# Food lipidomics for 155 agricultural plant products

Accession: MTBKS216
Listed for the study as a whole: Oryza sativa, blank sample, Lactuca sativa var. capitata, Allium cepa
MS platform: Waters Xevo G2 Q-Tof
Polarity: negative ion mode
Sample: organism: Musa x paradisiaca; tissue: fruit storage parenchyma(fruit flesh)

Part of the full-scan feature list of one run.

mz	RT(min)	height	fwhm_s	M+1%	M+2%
430.6247	8.02	2.5e2	4	-	-
320.7122	8.03	3.9e2	2	-	-
669.4566	8.03	4.0e2	2	-	-
673.4691	8.03	3.0e2	4	-	-
123.0553	8.04	2.1e2	5	-	-
134.8962	8.04	4.0e2	2	-	-
255.8246	8.04	3.6e2	3	-	-
146.9675	8.04	3.1e2	1	-	-
136.0494	8.04	2.2e2	2	-	-
674.4842	8.05	2.6e2	2	-	-
696.4745	8.06	2.4e2	1	-	-
699.4905	8.06	2.0e2	2	-	-
695.4619	8.06	3.6e2	3	-	-
134.8932	8.06	3.4e2	2	-	-
124.0463	8.07	3.7e2	2	-	-
971.7957	8.07	2.5e2	2	56	-
219.8418	8.07	4.4e2	4	-	-
221.8381	8.07	3.5e2	4	-	-
121.0388	8.07	2.6e2	3	-	-
672.4565	8.08	3.4e2	2	-	-
180.8628	8.08	2.0e2	4	-	-
130.0446	8.08	3.3e2	2	-	-
432.6371	8.09	2.0e2	2	-	-
107.0231	8.09	1.9e2	3	-	-
159.9790	8.10	4.5e2	2	-	-
221.8437	8.11	4.6e2	3	-	-
144.8831	8.11	7.2e2	2	-	-
142.8789	8.11	6.4e2	2	-	-
261.8912	8.11	2.5e2	1	-	-
130.0401	8.11	2.0e2	3	-	-
138.0263	8.11	3.0e2	2	-	-
101.9368	8.11	1.9e2	2	-	-
123.0586	8.12	3.8e2	3	-	-
162.8954	8.12	3.0e2	3	-	-
199.8052	8.12	2.7e2	1	-	-
195.8133	8.13	6.3e2	6	-	-
695.4627	8.13	5.4e2	3	-	-
146.8798	8.13	2.4e2	1	-	-
134.0379	8.13	4.0e2	2	-	-
320.7203	8.14	4.6e2	4	-	-
150.0651	8.14	2.0e2	2	-	-
101.9332	8.15	2.8e2	1	-	-
699.4939	8.15	2.0e2	2	-	-
320.7137	8.15	6.6e2	3	-	-
146.9663	8.16	4.6e2	2	-	-
324.7164	8.16	2.5e2	2	-	-
243.8978	8.16	2.3e2	3	-	-
199.8089	8.17	4.5e2	2	-	-
162.8426	8.17	3.0e2	2	-	-
164.8398	8.17	2.1e2	2	-	-
162.8933	8.18	3.7e2	2	-	-
672.4733	8.18	3.4e2	2	-	-
142.8840	8.18	4.8e2	2	-	-
672.4569	8.18	3.8e2	3	-	-
221.8438	8.18	3.4e2	3	-	-
133.0180	8.19	4.5e2	1	-	-
231.9330	8.19	4.5e2	3	-	-
106.0404	8.19	3.4e2	1	-	-
148.0526	8.19	2.3e2	3	-	-
130.0394	8.19	2.0e2	2	-	-
199.8056	8.21	4.9e2	8	-	-
695.4715	8.21	4.7e2	5	-	-
146.8797	8.21	3.7e2	2	-	-
669.4450	8.21	3.2e2	2	-	-
485.2834	8.21	2.1e2	2	-	-
698.4997	8.21	4.9e2	2	-	-
324.7109	8.21	3.9e2	4	-	-
986.8101	8.21	3.5e2	2	-	-
139.0048	8.21	2.9e2	2	-	-
134.8939	8.21	2.9e2	1	-	-
164.8917	8.21	2.0e2	3	-	-
324.7202	8.21	5.1e2	2	-	-
159.9793	8.22	2.9e2	3	-	-
985.8069	8.23	6.0e2	4	-	-
322.7194	8.24	3.5e2	2	-	-
148.0527	8.24	2.6e2	2	-	-
102.9306	8.24	2.0e2	2	-	-
195.8106	8.24	5.5e2	4	-	-
146.9646	8.24	5.2e2	3	-	-
124.0512	8.24	2.6e2	2	-	-
320.7200	8.25	4.1e2	1	-	-
695.4606	8.25	3.3e2	3	-	-
182.8376	8.25	3.1e2	2	-	-
106.0399	8.26	3.4e2	2	-	-
221.8398	8.26	6.2e2	3	-	-
101.9376	8.26	2.3e2	2	-	-
696.4807	8.27	2.2e2	3	-	-
142.8833	8.28	4.7e2	1	-	-
101.9319	8.28	2.0e2	2	-	-
320.7136	8.28	3.5e2	3	-	-
669.4532	8.28	3.2e2	9	-	-
136.0492	8.29	3.4e2	4	-	-
699.4927	8.29	2.9e2	2	-	-
187.9428	8.29	2.3e2	3	-	-
182.8426	8.29	2.2e2	2	-	-
195.8123	8.29	6.8e2	3	-	-
673.4801	8.29	4.2e2	3	-	-
138.0224	8.29	2.7e2	3	-	-
121.0441	8.29	2.3e2	2	-	-
320.7179	8.30	6.8e2	3	-	-
216.8779	8.30	2.7e2	2	-	-
485.2849	8.31	2.9e2	3	-	-
221.8448	8.31	4.1e2	3	-	-
144.8834	8.32	4.2e2	3	-	-
182.8373	8.32	2.1e2	3	-	-
123.0567	8.32	2.8e2	3	-	-
195.8077	8.33	6.9e2	3	-	-
219.8464	8.33	6.5e2	5	-	-
430.6292	8.33	4.9e2	2	-	-
243.9566	8.33	2.1e2	2	-	-
185.9141	8.33	2.9e2	2	-	-
189.8649	8.34	3.7e2	2	-	-
673.4871	8.34	3.2e2	4	-	-
318.7185	8.34	2.7e2	3	-	-
695.4630	8.35	5.2e2	5	-	-
144.8809	8.35	3.8e2	2	-	-
255.8197	8.36	3.7e2	3	-	-
134.0368	8.36	2.7e2	2	-	-
697.4863	8.37	5.7e2	3	-	-
101.9307	8.37	3.2e2	5	-	-
199.8085	8.37	2.9e2	3	-	-
257.8173	8.37	3.8e2	5	-	-
144.8821	8.38	7.2e2	1	-	-
121.0255	8.38	2.1e2	3	-	-
121.0409	8.38	3.3e2	1	-	-
187.9402	8.38	2.5e2	4	-	-
696.4757	8.39	3.1e2	3	-	-
106.0415	8.39	2.9e2	2	-	-
125.0400	8.40	3.1e2	2	-	-
101.9349	8.40	2.1e2	3	-	-
695.4689	8.41	5.8e2	2	-	-
672.4744	8.41	5.0e2	3	-	-
255.8212	8.41	4.5e2	2	-	-
127.0545	8.41	2.3e2	1	-	-
324.7128	8.41	4.2e2	3	-	-
148.0515	8.41	2.9e2	2	-	-
136.0510	8.41	2.0e2	2	-	-
122.0323	8.41	5.9e2	2	-	-
286.7593	8.42	3.1e2	2	-	-
698.4753	8.42	2.1e2	1	-	-
119.9460	8.42	2.3e2	1	-	-
322.7159	8.43	7.3e2	3	-	-
219.8465	8.43	6.1e2	3	-	-
999.8183	8.43	3.2e2	1	-	-
164.8376	8.43	2.5e2	5	-	-
130.0406	8.43	2.5e2	2	-	-
180.8615	8.43	5.4e2	1	-	-
146.9697	8.43	2.8e2	3	-	-
669.4459	8.44	6.4e2	2	-	-
159.9740	8.44	3.1e2	2	-	-
243.8994	8.44	3.0e2	3	-	-
142.8827	8.44	4.8e2	3	-	-
144.8785	8.44	3.6e2	2	-	-
989.7972	8.44	2.8e2	2	-	-
485.2865	8.44	2.7e2	2	-	-
187.9395	8.45	4.6e2	2	-	-
1016.8092	8.45	3.0e2	2	-	-
257.8174	8.45	2.2e2	3	-	-
999.8303	8.45	4.9e2	2	74	-
160.8944	8.46	2.3e2	4	-	-
144.8829	8.47	6.4e2	2	-	-
322.7154	8.47	5.8e2	4	-	-
430.6320	8.47	2.3e2	6	-	-
197.8055	8.48	6.0e2	2	-	-
320.7143	8.48	4.6e2	4	-	-
107.0217	8.48	2.7e2	3	-	-
318.7191	8.48	2.5e2	5	-	-
115.9219	8.48	2.1e2	3	-	-
485.2817	8.49	2.5e2	1	-	-
195.8109	8.49	6.0e2	5	-	-
219.8472	8.49	5.4e2	5	-	-
430.6363	8.49	2.8e2	2	-	-
159.8889	8.50	2.5e2	2	-	-
999.8265	8.50	2.4e2	1	-	-
159.9735	8.51	5.2e2	1	-	-
221.8428	8.51	4.0e2	3	-	-
121.0396	8.51	2.8e2	5	-	-
320.7198	8.51	3.6e2	2	-	-
127.0492	8.51	3.4e2	1	-	-
142.8777	8.53	5.1e2	1	-	-
187.9424	8.53	3.0e2	2	-	-
146.9653	8.54	5.9e2	2	-	-
143.0392	8.54	2.3e2	1	-	-
669.4493	8.54	4.3e2	3	-	-
695.4677	8.55	4.1e2	2	-	-
101.9344	8.55	2.5e2	2	-	-
157.9283	8.55	2.5e2	2	-	-
139.0076	8.55	2.2e2	2	-	-
320.7155	8.55	3.9e2	2	-	-
142.8806	8.56	4.2e2	3	-	-
257.8194	8.56	2.0e2	2	-	-
139.0483	8.56	3.0e2	2	-	-
286.7550	8.56	2.2e2	1	-	-
199.8095	8.57	7.0e2	2	-	-
322.7134	8.57	3.9e2	1	-	-
187.9383	8.57	2.1e2	4	-	-
201.9633	8.57	2.0e2	2	-	-
673.4772	8.58	3.8e2	4	-	-
144.8846	8.58	6.6e2	3	-	-
101.9309	8.58	2.7e2	1	-	-
